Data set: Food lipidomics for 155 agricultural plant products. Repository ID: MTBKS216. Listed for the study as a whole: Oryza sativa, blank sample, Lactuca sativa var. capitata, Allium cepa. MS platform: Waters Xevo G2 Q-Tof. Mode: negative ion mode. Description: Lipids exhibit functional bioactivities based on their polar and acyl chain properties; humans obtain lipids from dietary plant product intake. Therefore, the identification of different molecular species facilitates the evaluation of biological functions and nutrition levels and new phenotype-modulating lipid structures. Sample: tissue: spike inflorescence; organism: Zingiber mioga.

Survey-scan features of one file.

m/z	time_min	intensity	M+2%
322.7133	0.04	5.4e2	-
134.8651	0.06	4.1e2	-
178.9778	0.06	4.1e2	-
132.8681	0.06	3.7e2	-
121.0399	0.07	2.8e2	-
134.8634	0.08	5.4e2	-
142.8795	0.09	3.2e2	-
206.9757	0.09	4.6e2	-
125.8763	0.09	3.2e2	-
162.8418	0.10	6.3e2	-
182.9503	0.10	3.9e2	-
141.8695	0.10	3.8e2	-
305.9344	0.10	3.1e2	-
199.8093	0.11	7.3e2	-
100.9319	0.11	6.1e2	-
189.8571	0.11	3.1e2	-
339.9130	0.11	2.8e2	-
261.8928	0.11	7.6e2	-
210.9548	0.11	3.1e2	-
144.8824	0.11	2.7e2	-
341.9177	0.12	3.6e2	-
261.8861	0.12	5.7e2	-
121.0397	0.13	3.9e2	-
305.9412	0.13	2.9e2	-
125.8715	0.13	2.9e2	-
206.9706	0.14	7.8e2	-
210.9450	0.14	4.1e2	-
178.9797	0.14	4.4e2	-
303.9360	0.15	9.5e2	-
141.8685	0.15	4.8e2	-
132.8678	0.15	5.8e2	-
299.8650	0.15	2.9e2	-
107.0219	0.16	4.5e2	-
168.8831	0.16	3.0e2	-
127.8705	0.16	2.8e2	-
195.8096	0.17	6.7e2	-
259.8153	0.17	4.0e2	-
210.9483	0.17	5.7e2	-
199.8047	0.17	5.2e2	-
255.8238	0.17	4.9e2	-
125.8758	0.18	4.6e2	-
322.7145	0.18	3.4e2	-
109.0346	0.18	7.0e2	-
162.8411	0.18	3.3e2	-
164.8359	0.19	2.9e2	-
257.8150	0.20	4.1e2	-
160.8466	0.20	3.4e2	-
324.7147	0.20	3.0e2	-
221.8430	0.20	9.8e2	-
143.8658	0.20	3.0e2	-
210.9487	0.21	5.3e2	-
125.8720	0.21	2.7e2	-
180.8404	0.22	9.1e2	-
109.0372	0.22	6.5e2	-
180.9247	0.23	3.2e2	-
593.1453	0.24	6.5e2	-
491.1193	0.24	3.9e2	-
637.1820	0.24	1.1e3	-
451.1261	0.24	8.0e2	-
330.0863	0.24	7.0e2	-
746.3349	0.24	5.0e2	-
301.0910	0.24	4.9e2	-
119.0348	0.25	9.6e2	-
607.1677	0.25	7.1e2	-
451.1179	0.25	6.9e2	-
129.0163	0.25	4.5e2	-
683.2145	0.25	4.5e2	-
529.2669	0.25	3.1e2	-
450.1086	0.26	8.3e2	-
303.0469	0.26	7.7e2	-
167.0358	0.26	7.0e2	-
129.9770	0.26	3.5e2	-
481.1355	0.26	3.4e2	-
121.0312	0.26	3.2e2	-
142.8811	0.26	2.9e2	-
114.9880	0.26	2.7e2	-
509.2306	0.27	1.1e3	-
225.0624	0.27	9.8e2	-
639.2957	0.27	7.4e2	-
145.9480	0.27	6.8e2	-
729.2427	0.27	6.5e2	-
513.2676	0.27	3.9e2	-
648.3129	0.27	3.5e2	-
218.1014	0.27	3.2e2	-
219.0455	0.29	6.9e2	-
476.1978	0.29	5.0e2	-
305.0677	0.30	8.0e2	-
214.0537	0.30	6.2e2	-
144.8800	0.30	4.4e2	-
236.0017	0.30	2.6e2	-
285.0394	0.31	1.1e3	-
639.3089	0.31	9.5e2	-
366.1071	0.31	9.3e2	-
137.0245	0.31	3.5e2	-
645.2788	0.31	2.9e2	-
158.9759	0.31	1.1e3	-
702.2999	0.31	9.7e2	-
259.0625	0.31	7.5e2	-
378.1800	0.31	4.2e2	-
701.3204	0.31	3.9e2	-
